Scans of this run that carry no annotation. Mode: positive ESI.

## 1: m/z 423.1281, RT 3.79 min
M/Z             norm. int. [%]
152.0217        46
165.0506        38
199.0723        37
246.1197        39
249.7868        38
270.1215        44
303.0894        41
329.1067        38
332.1121        37
360.1535        74
362.1631        37
378.1657        70
389.1343        89
406.1617        100

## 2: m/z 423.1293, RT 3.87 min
M/Z             norm. int. [%]
131.0992        25
301.1066        38
325.1440        27
332.1179        28
347.1254        44
360.1512        24
378.1689        48
389.1349        60
406.1601        100

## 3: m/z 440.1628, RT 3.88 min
M/Z             norm. int. [%]
96.0435         6
316.1221        8
341.0990        8
358.1287        6
359.1156        11
360.1043        7
360.1483        5
394.1655        12
396.1713        9
401.7990        6
405.1271        15
405.1677        9
422.1589        12
440.1577        100

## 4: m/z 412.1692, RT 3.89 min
M/Z             norm. int. [%]
182.0162        6
182.8422        6
239.1047        10
243.1002        8
245.9603        6
313.1060        10
331.1211        15
349.1418        13
350.1646        7
366.1668        13
377.1321        20
380.1504        7
394.1563        16
412.1677        100

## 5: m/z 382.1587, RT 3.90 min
M/Z             norm. int. [%]
56.0741         31
255.1015        54
262.8683        34
273.1132        33
287.0920        49
292.1212        52
301.1088        52
318.1405        48
319.0814        42
319.1266        57
320.1564        40
336.1570        73
347.1234        100
364.1476        76

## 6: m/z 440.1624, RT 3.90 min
M/Z             norm. int. [%]
58.9019         6
90.0161         6
95.0780         8
253.0855        6
314.1431        6
328.1172        6
359.1176        10
359.1635        7
368.1143        9
376.1481        8
394.1584        8
405.1324        11
422.1537        15
440.1568        100

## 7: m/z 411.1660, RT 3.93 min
M/Z             norm. int. [%]
69.9711         28
118.9957        38
211.1471        48
246.1172        30
317.1049        29
331.1185        40
349.1368        84
350.1665        48
359.1221        49
367.1610        48
376.1475        46
377.1335        100
394.1133        39
394.1669        89

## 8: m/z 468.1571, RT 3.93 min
M/Z             norm. int. [%]
52.0212         8
106.9805        7
151.1362        7
168.0318        6
194.0452        6
214.9274        7
215.1080        7
318.1120        7
336.1261        7
391.1690        11
425.4073        7
437.1135        7
450.1484        12
468.1599        100

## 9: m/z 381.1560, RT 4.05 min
M/Z             norm. int. [%]
229.1217        39
259.1022        39
273.1105        50
276.1273        55
283.0989        57
301.1094        95
302.1037        51
318.1409        55
319.1265        98
347.1221        82
347.1602        91
364.1484        100
364.1956        63
367.1632        37

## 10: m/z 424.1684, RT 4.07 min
M/Z             norm. int. [%]
269.1162        5
283.0923        7
315.1253        7
332.1560        5
343.1193        8
347.1201        5
354.1282        5
360.1479        7
361.1369        10
378.1185        6
378.1637        12
389.1330        11
406.1552        18
424.1656        100

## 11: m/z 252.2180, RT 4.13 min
M/Z             norm. int. [%]
62.0529         39
73.0639         39
151.8252        41
189.0529        53
189.0894        100
194.8081        44
224.0250        62
232.0298        46

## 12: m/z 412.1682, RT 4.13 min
M/Z             norm. int. [%]
89.9211         5
112.9855        6
122.8490        5
160.8814        5
201.0887        6
228.0988        8
240.0803        5
243.1002        9
276.9994        5
342.0953        5
348.1477        12
377.1320        15
394.1594        16
412.1653        100

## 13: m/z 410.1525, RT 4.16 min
M/Z             norm. int. [%]
160.9173        34
175.0741        33
189.0891        44
255.2519        32
329.1397        49
347.1570        48
360.1496        34
364.1447        70
366.1602        60
375.1123        53
375.1540        55
382.1703        58
392.1396        100
392.1848        77

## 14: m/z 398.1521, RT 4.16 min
M/Z             norm. int. [%]
229.0852        46
231.0992        40
234.0837        42
279.8376        40
292.1221        40
299.0879        40
317.1022        74
334.1357        87
338.7317        43
345.1022        64
352.1483        79
363.1175        100
363.1552        73
380.1431        82

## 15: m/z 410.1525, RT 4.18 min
M/Z             norm. int. [%]
52.0560         35
133.0757        36
190.2036        34
208.1400        35
269.1162        48
277.7884        39
285.1115        58
347.1135        48
348.1489        64
375.1155        91
375.1528        65
378.0764        52
392.1385        100
392.1833        74

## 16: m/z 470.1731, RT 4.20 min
M/Z             norm. int. [%]
54.9052         5
80.0178         6
89.0912         6
129.1294        7
174.1945        6
180.9226        6
235.9042        7
243.7331        7
259.0938        7
341.9739        6
417.1212        6
435.1865        11
452.1634        12
470.1785        100

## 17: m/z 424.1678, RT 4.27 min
M/Z             norm. int. [%]
116.0795        4
134.0935        4
267.1097        8
283.1321        6
314.1450        5
315.1246        6
325.1105        7
360.1507        6
361.0933        5
361.1380        7
362.1635        6
389.1343        9
406.1546        16
424.1644        100

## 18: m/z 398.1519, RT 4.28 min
M/Z             norm. int. [%]
93.9159         39
166.1284        36
229.1190        37
231.1003        58
234.9663        35
273.1109        49
288.1313        43
317.1014        84
317.1378        67
354.1591        50
363.1109        66
363.1546        100
380.1430        94
380.1880        84

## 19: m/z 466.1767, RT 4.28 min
M/Z             norm. int. [%]
146.0802        5
234.0852        5
293.9049        5
356.1519        5
360.1103        4
442.0652        5
448.1727        13
466.1774        100

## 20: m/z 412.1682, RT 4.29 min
M/Z             norm. int. [%]
100.8893        7
271.0963        10
311.0713        7
313.1089        7
317.1005        10
331.1191        16
335.1165        7
349.1452        14
358.1411        7
359.1180        9
366.1671        12
377.1341        14
377.1725        13
412.1635        100

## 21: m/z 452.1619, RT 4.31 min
M/Z             norm. int. [%]
56.9826         33
96.0144         35
255.0990        52
307.1288        35
328.1144        33
347.9616        35
358.3519        33
371.1494        54
374.1249        42
390.1608        75
406.1534        36
408.1696        37
417.1633        58
434.1489        100

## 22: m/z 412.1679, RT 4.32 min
M/Z             norm. int. [%]
280.1277        8
289.1029        6
313.1073        13
317.0993        21
331.1184        9
348.1125        6
348.1538        9
349.1320        15
359.1154        12
366.1705        6
377.1331        18
384.1480        8
394.1553        15
412.1639        100

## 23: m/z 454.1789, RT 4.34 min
M/Z             norm. int. [%]
118.9595        4
127.1239        6
287.8620        5
327.1222        5
330.1407        5
345.0978        7
348.1487        7
350.8808        4
354.6954        5
373.1317        5
374.1664        5
392.1788        8
436.1705        15
454.1783        100

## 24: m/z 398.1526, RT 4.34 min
M/Z             norm. int. [%]
125.9253        51
177.0902        53
245.3055        49
257.0795        81
271.1325        74
289.1060        85
317.0980        83
326.2200        48
352.1602        98
353.1790        52
354.1631        75
363.1146        100
363.1527        91
380.1928        86

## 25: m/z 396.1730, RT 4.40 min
M/Z             norm. int. [%]
142.0470        6
149.1932        5
151.0469        4
174.0401        4
195.0235        4
273.1116        7
276.1295        5
287.0929        8
332.1600        4
334.1320        4
361.1366        15
378.1655        10
381.2672        5
396.1722        100

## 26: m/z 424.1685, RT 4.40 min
M/Z             norm. int. [%]
100.0225        4
120.8580        4
135.1163        5
266.1539        4
269.1174        7
280.2390        4
280.8954        4
297.1130        4
343.1216        11
360.1521        8
361.1401        6
362.1667        8
406.1634        10
424.1643        100

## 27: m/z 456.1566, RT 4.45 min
M/Z             norm. int. [%]
92.0516         36
292.8619        35
299.0901        48
336.7387        54
358.1360        45
358.1734        37
372.1509        36
373.8195        35
376.1545        91
379.1337        47
394.1700        85
404.1414        51
422.1606        100
439.1862        78

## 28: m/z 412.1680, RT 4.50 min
M/Z             norm. int. [%]
88.9038         6
243.1023        10
271.0960        6
272.2840        6
285.1105        6
289.1037        6
313.1412        12
331.1169        12
331.1535        12
349.1337        12
359.1121        6
379.9007        6
394.1622        18
412.1637        100

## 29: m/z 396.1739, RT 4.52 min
M/Z             norm. int. [%]
187.1140        7
227.1056        7
231.1020        9
271.1339        9
297.1112        8
315.1253        8
332.1600        7
333.1372        8
334.1740        7
336.1162        6
361.1399        11
378.1649        15
379.1440        8
396.1707        100

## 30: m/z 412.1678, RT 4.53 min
M/Z             norm. int. [%]
163.9889        6
243.0989        7
259.1831        6
271.0947        11
303.1203        9
313.1075        10
317.1013        10
331.1148        6
349.1295        13
369.1191        6
377.1349        18
384.1888        10
394.1583        22
412.1707        100

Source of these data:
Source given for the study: environmental samples
Mass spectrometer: Q Exactive
Setting: Eastern Tropical North Pacific, deep water (>500 m)
Material: deep seawater dissolved organic matter
Dataset: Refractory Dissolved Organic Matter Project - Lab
